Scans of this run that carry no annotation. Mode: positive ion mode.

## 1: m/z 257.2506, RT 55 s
257.2481;100
103.0759;25
163.0737;20
131.1101;14
215.1978;14
187.1688;13
173.1611;13
125.0979;12
117.0903;10
163.1489;10

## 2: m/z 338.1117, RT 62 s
337.1047;100
338.1063;29
337.1639;12
338.0297;8
338.3499;5

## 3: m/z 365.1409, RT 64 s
365.1356;100
243.1007;18
165.0774;7
293.8791;7
286.2808;6
303.1569;6

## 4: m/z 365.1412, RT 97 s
365.1360;100
319.1555;12
343.9627;7
174.0676;6
363.2564;5

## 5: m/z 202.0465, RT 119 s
202.0438;100
131.0575;11
104.0475;7
175.0306;7
176.9720;5
133.9789;5
101.0610;5
153.9574;4
115.9787;4
141.9600;4

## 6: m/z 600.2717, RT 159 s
249.1135;100
267.1234;39
250.1146;15
268.1247;12
251.1262;10
265.1086;9
187.0754;7
269.1305;6
159.0784;6
204.0768;6

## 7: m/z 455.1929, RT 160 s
239.0903;100
455.1972;12
397.1086;11
240.0932;9
370.8697;9
185.1638;8
225.0890;8
143.1397;7
283.0470;7
425.2153;6

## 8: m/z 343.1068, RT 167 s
181.0504;100
163.0761;44
325.0935;16
199.0606;15
105.0347;14
182.0558;14
311.1287;10
219.0188;8
171.1603;8
142.8521;8

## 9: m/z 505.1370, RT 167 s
382.7095;100
113.0278;97
502.3069;80
177.0574;77
177.1632;77
182.0497;70
410.1174;70
502.1582;70
160.0529;67
195.1725;67

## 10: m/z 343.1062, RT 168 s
181.0497;100
163.0746;44
325.0906;20
110.0349;15
182.0552;14
105.0358;11
106.0362;11
199.0569;11
164.0729;10
326.0928;10

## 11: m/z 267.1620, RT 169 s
249.1137;100
265.1432;98
250.1117;30
219.1001;28
116.0577;28
96.0909;20
147.0320;20
115.0578;19
251.1135;19
125.0163;18

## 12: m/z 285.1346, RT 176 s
285.1313;100
283.1507;14
261.0444;13
263.0776;11
197.0490;9
163.1590;9
249.0469;8
159.1336;7
253.0932;7
278.1580;7

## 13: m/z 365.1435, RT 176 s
363.1789;100
199.1424;76
327.2318;76
267.0894;70
193.0494;65
151.0332;59
293.9402;59
229.0916;57
247.1461;57
147.0503;54

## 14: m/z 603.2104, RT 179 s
603.2038;100
91.0565;9
265.1056;9
151.0088;8
268.1283;7
331.1207;7
229.9200;7
412.2541;7
597.3123;7
601.1960;7

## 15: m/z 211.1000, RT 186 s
149.0601;100
105.0339;43
150.0649;12
106.0375;11
152.1151;7
151.0609;6
193.1588;6
125.0586;6
133.0691;6
170.0592;6

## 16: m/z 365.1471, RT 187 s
243.0983;100
313.6622;83
171.1164;80
228.0366;80
117.0708;77
149.0193;77
206.0898;77
216.0162;77
147.0431;70
150.0599;67

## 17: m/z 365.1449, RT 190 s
313.0463;100
243.1151;88
185.1178;78
282.0978;75
161.0252;69
318.1109;69
363.0964;69
270.1720;66
309.2273;66
148.0453;62

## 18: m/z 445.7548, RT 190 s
233.0797;100
234.0836;30
437.2355;21
437.7401;16
435.2661;10
444.2034;10
234.1263;9
287.2300;9
387.1053;9
443.1649;9

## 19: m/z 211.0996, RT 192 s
149.0601;100
105.0338;46
150.0632;17
106.0359;7
97.0640;5
131.0859;5
166.0618;5
179.1402;5
191.1031;5
193.1561;4

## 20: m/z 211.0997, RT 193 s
149.0602;100
105.0344;46
150.0608;10
106.0366;6
181.0907;5
152.1176;4
195.1174;4
176.0800;4
151.0944;4
166.0746;4

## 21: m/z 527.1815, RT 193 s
181.0500;100
343.0997;33
185.0808;26
199.0575;13
125.0583;13
183.0544;12
337.1166;10
151.0406;9
303.0876;9
154.0609;8

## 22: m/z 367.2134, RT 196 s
365.1366;100
365.1939;20
196.0793;9
250.1525;8
294.1209;8
135.1134;8
291.1613;8
296.1189;8
307.1436;7
252.1320;7

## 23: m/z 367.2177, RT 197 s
365.1367;100
309.1727;15
365.1924;12
251.1249;9
136.0881;8
365.0235;7
224.0343;7
164.9951;7
333.0332;7
208.0409;6

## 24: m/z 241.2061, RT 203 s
241.2044;100
140.1419;13
125.0564;9
214.0669;9
239.0861;8
123.1169;8
207.1386;7
209.1615;7
238.9053;7
113.0595;6

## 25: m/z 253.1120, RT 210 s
253.1102;100
170.0467;43
177.1001;34
153.0215;23
142.1337;16
155.0191;16
237.2223;12
172.0446;11
167.1369;10
125.1050;9

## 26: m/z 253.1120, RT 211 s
253.1094;100
170.0490;30
153.0231;23
178.1020;18
177.1047;17
128.0269;12
184.1582;10
171.0563;10
251.2009;10
195.1007;9

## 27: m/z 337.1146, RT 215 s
223.0980;100
335.1813;77
265.0756;74
239.1820;71
265.1436;69
235.1131;66
251.1253;66
127.8713;63
252.2387;63
284.1453;60

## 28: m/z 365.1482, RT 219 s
243.1028;100
286.0453;96
363.2176;88
141.1109;85
194.0967;85
267.1610;81
273.1869;81
162.0613;77
307.1020;77
349.2035;77

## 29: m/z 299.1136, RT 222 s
299.1094;100
257.2473;29
275.2629;18
239.2372;17
138.9394;9
252.9401;9
91.0546;9
221.2340;8
237.0987;8
240.2521;8

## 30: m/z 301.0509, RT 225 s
299.0531;100
301.0520;35
257.0077;16
202.9824;13
160.9725;11
299.1076;8
138.0060;5
259.0011;5
176.0404;5
213.0036;5

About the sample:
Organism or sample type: Homo sapiens
MS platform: maXis
Sample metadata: material: skin swab
Dataset: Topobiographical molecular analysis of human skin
